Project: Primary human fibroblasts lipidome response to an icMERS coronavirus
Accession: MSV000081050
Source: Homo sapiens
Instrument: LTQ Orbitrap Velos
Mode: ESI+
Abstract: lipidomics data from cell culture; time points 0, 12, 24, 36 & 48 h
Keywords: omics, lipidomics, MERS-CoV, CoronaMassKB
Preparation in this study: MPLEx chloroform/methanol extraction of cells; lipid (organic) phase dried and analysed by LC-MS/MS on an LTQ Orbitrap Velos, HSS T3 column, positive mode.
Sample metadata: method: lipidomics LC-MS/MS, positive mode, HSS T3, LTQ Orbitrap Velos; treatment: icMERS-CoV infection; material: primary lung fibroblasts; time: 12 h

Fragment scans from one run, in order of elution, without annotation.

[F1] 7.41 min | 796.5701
mz <- c(779.7021, 778.2115, 770.1509, 760.9984, 710.1752, 707.1559, 701.5870, 679.4668, 674.8076, 667.4390, 661.0604, 643.2860, 525.3184, 493.2655, 481.3603, 430.1962, 421.3147, 410.3049, 409.3784, 399.2600, 398.2651, 324.2218)
intensity <- c(17, 22, 16, 15, 32, 20, 21, 16, 19, 19, 23, 20, 19, 13, 16, 15, 100, 45, 17, 55, 20, 15)

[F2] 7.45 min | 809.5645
mz <- c(792.5989, 791.3546, 774.4382, 773.5175, 765.2907, 751.7995, 751.1249, 749.6668, 748.4338, 725.3532, 706.2914, 662.3842, 661.4798, 624.7791, 577.6997, 574.8989, 493.3722, 434.3453, 433.3626, 432.4550, 414.4888, 378.9539)
intensity <- c(12, 23, 11, 5, 6, 6, 6, 8, 5, 5, 5, 14, 5, 6, 5, 6, 5, 100, 7, 7, 15, 5)

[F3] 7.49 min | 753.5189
mz <- c(378.2653, 377.2625, 376.2594, 302.1720)
intensity <- c(56, 100, 57, 5)

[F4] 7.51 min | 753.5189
mz <- c(378.2444, 377.2491, 376.2891)
intensity <- c(61, 100, 58)

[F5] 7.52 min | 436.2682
mz <- c(419.2356, 377.2496, 376.2950, 209.0495)
intensity <- c(100, 15, 4, 10)

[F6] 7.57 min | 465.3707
mz <- c(448.3050, 447.3977, 433.1413, 421.3889, 420.3174, 409.3861, 407.3239, 406.3305, 405.1719, 403.4540, 402.3029, 391.3820, 389.2738, 382.0466, 381.2618, 378.3773, 377.4209, 376.3890, 335.2859, 286.2255, 265.1526, 250.2878)
intensity <- c(25, 57, 7, 9, 46, 8, 20, 5, 16, 7, 15, 5, 17, 7, 6, 100, 53, 68, 7, 7, 6, 11)

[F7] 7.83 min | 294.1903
mz <- c(277.2343, 276.2506, 275.3108, 262.2195, 249.3106, 211.0988, 210.1263, 209.1530, 195.1665)
intensity <- c(15, 53, 12, 7, 6, 16, 100, 67, 5)

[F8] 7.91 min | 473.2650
mz <- c(457.1189, 456.2268, 455.2433, 445.5099, 443.3097, 438.4699, 435.1698, 431.0410, 428.2220, 417.3938, 415.3618, 413.2594, 412.3765, 410.2163, 401.2795, 399.3538, 370.3112, 313.1687, 303.2843, 283.1192, 267.0232, 265.1512)
intensity <- c(18, 61, 100, 20, 26, 28, 19, 20, 19, 71, 24, 67, 31, 22, 19, 32, 26, 16, 18, 22, 21, 28)

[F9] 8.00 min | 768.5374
mz <- c(751.4633, 750.4910, 737.1906, 724.3866, 697.5143, 672.6041, 652.5885, 651.0952, 630.7635, 572.8452, 543.2010, 523.1305, 512.1929, 394.9341, 393.2632, 376.3576, 302.9446)
intensity <- c(100, 11, 10, 16, 9, 10, 5, 12, 8, 5, 10, 5, 11, 7, 94, 65, 4)

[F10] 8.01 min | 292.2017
mz <- c(275.2326, 274.2334, 219.1246, 218.1741, 210.0195, 209.0650)
intensity <- c(23, 29, 5, 7, 48, 100)

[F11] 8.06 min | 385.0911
mz <- c(385.0957, 368.3987, 367.4054, 366.3225, 359.1978, 353.3531, 350.3984, 343.0304, 342.0780, 341.0601, 325.3878, 321.2309, 311.1335, 283.2341, 269.1656, 264.1570, 255.1874, 251.2070, 248.9876, 247.2297, 219.1241, 193.0591)
intensity <- c(100, 2, 31, 4, 4, 2, 2, 2, 2, 20, 2, 2, 2, 2, 2, 1, 3, 2, 3, 2, 2, 2)

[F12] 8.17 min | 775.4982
mz <- c(400.2474, 399.2447, 398.2412)
intensity <- c(59, 100, 59)

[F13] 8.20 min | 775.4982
mz <- c(400.2595, 399.2361, 398.2479)
intensity <- c(61, 100, 56)

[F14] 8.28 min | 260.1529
mz <- c(245.1291, 243.1504, 242.1654, 232.2614, 228.0926, 219.2059, 218.1272, 217.0346, 216.1852, 215.0698, 214.1299, 204.1585, 202.1462, 200.2398, 174.9889, 169.1269, 159.0961, 155.0573, 136.9914, 135.0217, 105.9823, 88.0792)
intensity <- c(11, 29, 27, 8, 8, 9, 100, 23, 20, 8, 7, 34, 11, 20, 7, 8, 5, 6, 10, 7, 95, 14)

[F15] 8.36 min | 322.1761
mz <- c(305.2907, 304.2528, 294.3282, 290.2440, 287.2708, 286.2688, 280.1397, 277.1611, 266.2007, 265.1974, 264.1890, 263.2360, 259.0856, 248.1129, 238.1618, 236.1179, 221.2022, 195.1079, 183.1308, 151.1762, 149.1581, 124.0631)
intensity <- c(37, 74, 9, 8, 4, 5, 5, 20, 100, 5, 11, 12, 6, 8, 11, 7, 7, 5, 5, 9, 4, 6)

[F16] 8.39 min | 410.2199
mz <- c(401.3224, 393.2567, 392.2639, 378.4100, 375.1808, 374.2977, 366.2190, 365.3707, 364.2454, 363.3722, 351.1229, 350.2426, 339.3083, 337.3497, 336.2907, 327.2663, 326.3036, 309.1720, 308.2430, 283.2122, 243.1570, 200.0868)
intensity <- c(6, 45, 68, 5, 7, 5, 5, 22, 4, 4, 4, 7, 5, 5, 15, 25, 17, 100, 29, 4, 7, 6)

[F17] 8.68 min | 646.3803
mz <- c(601.3729, 529.2661, 401.2274, 201.0014)
intensity <- c(100, 19, 12, 6)

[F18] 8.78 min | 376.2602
mz <- c(359.3044, 358.2861, 302.2085, 294.2106, 293.1917, 292.2471, 209.0484)
intensity <- c(11, 72, 44, 6, 100, 9, 11)

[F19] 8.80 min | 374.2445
mz <- c(366.4093, 358.2220, 357.1956, 356.2540, 346.3869, 339.3157, 332.9475, 329.3170, 316.3594, 314.3350, 311.2912, 301.1901, 299.9759, 295.2998, 290.2621, 288.7604, 270.1953, 241.1873, 212.1375, 188.1407, 160.0927, 112.9756)
intensity <- c(13, 21, 100, 76, 12, 31, 12, 21, 13, 16, 55, 13, 11, 9, 28, 33, 9, 10, 10, 8, 9, 13)

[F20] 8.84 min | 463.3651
mz <- c(446.2928, 445.6829, 444.7681, 419.2920, 418.3104, 417.3060, 407.0950, 405.2002, 404.4356, 403.1559, 390.3188, 376.3080, 363.1997, 359.2350, 269.2667, 250.1323)
intensity <- c(50, 27, 7, 6, 52, 13, 44, 6, 5, 11, 5, 100, 5, 12, 6, 6)

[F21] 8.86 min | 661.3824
mz <- c(653.0683, 644.4299, 643.3845, 626.5697, 625.5333, 617.9431, 616.3934, 615.4738, 605.7107, 603.6084, 601.4319, 573.0625, 570.4716, 558.8494, 532.1413, 521.4093, 514.3474, 501.2743, 377.2383, 365.2549, 265.1084, 201.0085)
intensity <- c(62, 79, 100, 25, 28, 29, 17, 40, 34, 26, 17, 21, 19, 17, 17, 19, 14, 22, 22, 17, 30, 21)

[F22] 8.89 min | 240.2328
mz <- c(224.0709, 223.2084, 222.2352, 212.1496, 211.0445, 209.8719, 205.2207, 198.2325, 195.2059, 185.2185, 184.2231, 181.1078, 177.2098, 152.9635, 151.1772, 139.1579, 132.9650, 128.1198, 123.1247, 110.9986, 97.1066, 71.0506)
intensity <- c(48, 100, 97, 9, 11, 18, 13, 12, 47, 11, 15, 39, 15, 32, 13, 14, 9, 10, 9, 16, 9, 9)

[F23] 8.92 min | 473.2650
mz <- c(456.3387, 455.3988, 436.2619, 428.2264, 427.4741, 415.3806, 413.2278, 412.3723, 405.2398, 404.2476, 401.3853, 387.1893, 386.1960, 385.2464, 372.3538, 371.3680, 215.2497, 199.2417, 194.9786, 194.0584, 193.1700, 149.0163)
intensity <- c(14, 26, 8, 6, 8, 16, 14, 5, 17, 23, 8, 43, 100, 17, 12, 8, 5, 8, 7, 11, 21, 6)

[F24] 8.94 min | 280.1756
mz <- c(274.0291, 241.2161, 183.8074, 182.9004, 177.9186, 149.0601, 131.1649, 129.0312, 125.0150)
intensity <- c(18, 18, 20, 17, 19, 100, 16, 14, 27)

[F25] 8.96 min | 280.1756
mz <- c(263.1397, 262.2650, 232.2173, 207.0633, 206.1121, 205.2546, 151.0192, 149.0300, 145.0287, 88.9538)
intensity <- c(59, 25, 6, 25, 11, 9, 26, 6, 100, 44)

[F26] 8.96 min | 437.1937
mz <- c(437.1931, 420.3523, 392.2820, 303.1200, 227.2122, 210.1855, 140.1068, 98.9846)
intensity <- c(100, 1, 2, 1, 7, 14, 1, 1)

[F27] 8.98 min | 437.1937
mz <- c(420.3744, 419.3743, 401.2919, 391.4003, 379.3615, 378.2707, 377.1263, 361.0014, 349.3441, 333.2995, 228.2495, 210.1626, 199.2036)
intensity <- c(71, 100, 5, 9, 70, 4, 6, 5, 8, 6, 39, 69, 4)

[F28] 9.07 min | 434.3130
mz <- c(416.2920, 376.2587, 357.9961, 350.2440, 339.1362, 334.7277, 290.1262, 276.8629, 267.1356, 249.1698, 166.1028, 158.0478, 120.9788, 98.9839)
intensity <- c(73, 100, 20, 69, 15, 34, 20, 16, 18, 18, 19, 18, 16, 43)

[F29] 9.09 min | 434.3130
mz <- c(434.3102, 426.2588, 425.4162, 417.2853, 416.3202, 398.6861, 391.2734, 390.2790, 389.3145, 388.2829, 385.0915, 376.2897, 374.1458, 371.3603, 350.2274, 335.3626, 334.6606, 324.9228, 322.9632, 322.0154, 320.9576, 305.3043)
intensity <- c(10, 7, 15, 30, 100, 7, 6, 25, 38, 7, 10, 27, 9, 7, 10, 9, 15, 10, 21, 7, 14, 6)

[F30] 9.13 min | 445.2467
mz <- c(428.1425, 387.2582, 360.0797, 359.0285, 342.0688, 341.0634, 341.0153, 262.1134, 218.0898, 217.0861, 194.0532, 193.0499, 155.9327, 149.0447, 149.0230, 96.1326, 93.0659)
intensity <- c(100, 12, 36, 14, 34, 12, 11, 9, 22, 21, 48, 67, 6, 9, 15, 5, 4)
